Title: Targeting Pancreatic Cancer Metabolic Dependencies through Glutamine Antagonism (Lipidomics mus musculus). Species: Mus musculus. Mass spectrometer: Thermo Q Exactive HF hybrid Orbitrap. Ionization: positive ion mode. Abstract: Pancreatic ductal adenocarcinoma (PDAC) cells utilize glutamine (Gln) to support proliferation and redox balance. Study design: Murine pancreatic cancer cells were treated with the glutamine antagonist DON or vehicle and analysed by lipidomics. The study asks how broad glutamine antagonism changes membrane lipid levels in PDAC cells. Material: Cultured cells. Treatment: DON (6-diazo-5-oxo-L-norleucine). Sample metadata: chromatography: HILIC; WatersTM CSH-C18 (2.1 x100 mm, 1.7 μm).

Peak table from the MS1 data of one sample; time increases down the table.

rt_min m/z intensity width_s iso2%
13.73 716.559 1.3e5 7 -
13.73 860.616 1.2e5 6 -
13.73 768.553 8.9e4 11 -
13.73 780.589 6.9e4 6 -
13.73 782.545 5.0e4 7 -
13.73 678.543 4.0e4 8 -
13.73 563.539 3.9e4 8 -
13.73 753.552 3.6e4 5 -
13.73 824.530 3.4e4 14 -
13.73 891.544 2.9e4 11 -
13.73 814.571 2.8e4 5 -
13.73 353.266 2.5e4 27 -
13.73 790.536 2.4e4 5 -
13.73 758.221 2.2e4 35 -
13.73 517.425 2.2e4 23 -
13.73 839.560 2.1e4 5 -
13.73 388.342 2.0e4 25 -
13.73 381.217 1.4e4 13 -
13.75 730.538 1.8e5 7 -
13.75 913.577 1.3e5 7 25
13.75 816.572 1.2e5 5 -
13.75 413.266 1.1e5 99 -
13.75 851.549 9.9e4 7 -
13.75 891.595 8.7e4 6 20
13.75 935.559 6.9e4 6 -
13.75 752.519 4.3e4 7 -
13.75 445.119 3.9e4 80 -
13.75 879.484 3.7e4 5 -
13.75 858.597 3.5e4 7 -
13.75 479.392 2.8e4 34 -
13.75 702.534 2.4e4 6 -
13.75 455.311 1.9e4 25 -
13.75 492.263 1.8e4 132 -
13.77 742.575 1.5e5 7 -
13.77 535.433 1.5e5 5 -
13.77 530.477 1.4e5 5 -
13.77 393.297 9.1e4 97 -
13.77 806.605 6.3e4 7 -
13.77 495.440 6.2e4 5 -
13.77 917.560 4.4e4 5 -
13.77 813.612 2.4e4 11 -
13.77 497.456 1.4e4 11 -
13.79 522.204 1.6e4 9 -
13.79 467.434 1.4e4 9 -
13.79 426.290 1.4e4 13 -
13.82 792.620 9.5e4 6 -
13.82 720.491 9.1e4 4 -
13.82 769.558 5.6e4 11 -
13.82 451.411 3.2e4 16 -
13.82 460.472 2.1e4 12 -
13.84 432.331 1.6e5 55 -
13.84 372.318 1.2e5 65 -
13.84 478.177 2.7e4 40 -
13.87 449.337 1.8e5 57 -
13.87 561.448 1.4e5 7 -
13.87 796.522 1.2e5 9 -
13.87 421.335 1.1e5 63 -
13.87 840.525 1.0e5 8 -
13.87 505.399 9.8e4 83 -
13.87 521.456 9.2e4 8 -
13.87 1510.110 8.1e4 10 -
13.87 1488.127 5.3e4 10 -
13.87 528.473 4.6e4 28 -
13.87 416.373 3.4e4 50 -
13.87 723.512 3.1e4 19 -
13.87 883.517 3.0e4 10 -
13.87 665.582 2.4e4 16 -
13.87 548.916 2.3e4 53 -
13.89 858.552 1.2e5 8 -
13.89 864.568 1.0e5 8 -
13.89 701.531 9.3e4 10 -
13.89 371.101 8.9e4 79 -
13.89 355.331 7.8e4 375 -
13.89 741.560 6.6e4 5 -
13.89 461.285 5.3e4 138 -
13.89 350.253 5.2e4 16 -
13.89 394.346 3.7e4 40 -
13.89 424.363 3.4e4 32 -
13.89 369.428 3.1e4 16 -
13.89 418.310 2.4e4 73 -
13.89 372.184 2.2e4 72 -
13.93 785.086 1.3e5 7 -
13.93 1175.363 1.2e5 5 -
13.93 742.537 1.2e5 10 -
13.93 419.275 1.1e5 266 -
13.93 461.357 9.0e4 64 -
13.93 804.574 6.5e4 11 -
13.93 538.144 6.4e4 42 -
13.93 801.555 5.7e4 13 -
13.93 521.118 3.5e4 47 -
13.93 589.493 3.3e4 16 -
13.93 430.388 2.9e4 28 -
13.93 526.431 2.6e4 63 -
13.93 498.487 2.6e4 20 -
13.93 421.321 2.5e4 66 -
13.93 374.326 2.3e4 19 -
13.95 795.573 1.7e5 10 -
13.95 532.411 1.5e5 76 -
13.95 651.210 7.7e4 10 -
13.95 362.225 7.3e4 462 -
